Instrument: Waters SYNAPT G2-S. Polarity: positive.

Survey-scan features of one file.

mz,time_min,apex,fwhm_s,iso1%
163.076,6.61,3.4e4,17,-
205.123,6.61,3.2e4,20,-
451.194,6.61,2.1e4,16,26
255.160,6.61,1.9e4,17,-
117.071,6.61,1.5e4,17,-
344.243,6.61,1.3e4,29,-
279.159,6.61,9.4e3,17,-
439.194,6.61,7.9e3,29,28
245.115,6.61,6.2e3,17,-
277.142,6.61,6.2e3,29,17
326.233,6.61,4.0e3,16,-
411.198,6.61,3.3e3,24,-
459.220,6.69,4.2e4,20,-
295.152,6.69,1.2e4,16,-
213.147,6.69,7.4e3,12,-
355.263,6.69,5.6e3,20,-
204.088,6.69,5.5e3,25,-
358.259,6.75,5.4e5,16,17
355.173,6.75,3.3e5,20,-
199.022,6.75,2.7e4,17,-
377.155,6.75,2.2e4,20,-
291.159,6.75,2.0e4,17,-
533.272,6.75,1.2e4,32,-
429.210,6.75,1.0e4,12,-
391.136,6.75,8.7e3,17,-
217.032,6.75,4.9e3,29,-
172.976,6.75,3.8e3,75,-
567.205,6.81,1.4e5,16,25
591.314,6.81,3.3e4,16,-
453.173,6.81,2.5e4,16,-
351.180,6.81,2.4e4,16,-
357.279,6.81,2.2e4,20,27
161.133,6.81,2.0e4,16,-
237.149,6.81,1.5e4,16,-
317.252,6.81,1.1e4,16,-
179.143,6.81,1.0e4,20,-
391.173,6.81,7.0e3,25,-
319.190,6.81,4.3e3,20,-
144.991,6.81,3.2e3,24,-
403.137,6.89,4.6e4,17,19
